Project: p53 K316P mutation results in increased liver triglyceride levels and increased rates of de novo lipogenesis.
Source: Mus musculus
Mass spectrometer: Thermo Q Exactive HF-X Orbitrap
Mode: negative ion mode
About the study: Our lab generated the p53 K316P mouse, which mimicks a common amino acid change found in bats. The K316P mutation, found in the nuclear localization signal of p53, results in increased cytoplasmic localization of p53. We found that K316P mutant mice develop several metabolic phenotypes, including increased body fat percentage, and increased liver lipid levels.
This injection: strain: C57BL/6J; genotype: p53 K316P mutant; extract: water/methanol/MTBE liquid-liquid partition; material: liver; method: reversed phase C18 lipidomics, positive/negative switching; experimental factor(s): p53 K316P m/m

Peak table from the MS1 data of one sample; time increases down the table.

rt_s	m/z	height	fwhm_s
1029	254.9864	1.3e5	36
1029	326.9882	1.2e5	11
1029	328.9846	1.2e5	22
1029	324.9903	8.9e4	11
1030	862.5850	3.8e5	11
1030	236.9957	1.2e5	11
1030	296.9968	9.8e4	15
1031	815.8611	2.2e5	74
1031	1778.2004	1.4e5	8
1031	373.0107	1.4e5	40
1031	353.0037	1.2e5	17
1031	412.9857	8.8e4	8
1033	977.6500	1.7e5	19
1033	857.9089	1.7e5	70
1033	416.9969	1.3e5	26
1033	609.5590	1.2e5	35
1034	1824.2418	2.5e5	28
1034	381.2321	2.5e5	29
1034	829.8770	2.2e5	59
1034	498.0421	1.6e5	31
1034	1265.9818	1.4e5	12
1034	405.0165	1.4e5	27
1034	743.5440	1.2e5	20
1034	794.5710	1.2e5	24
1034	348.9907	1.0e5	11
1036	1796.2134	7.9e5	113
1036	1765.9475	1.8e5	55
1036	387.1214	1.7e5	43
1036	487.0200	1.4e5	36
1036	1012.0829	1.4e5	18
1036	423.0074	1.1e5	16
1036	278.9868	1.0e5	7
1036	246.9999	9.5e4	11
1036	218.9882	8.7e4	16
1036	354.9811	8.4e4	8
1037	1789.6295	2.0e5	27
1037	298.0723	1.3e5	31
1037	783.5012	1.3e5	18
1037	399.0069	1.1e5	14
1037	280.9845	1.1e5	17
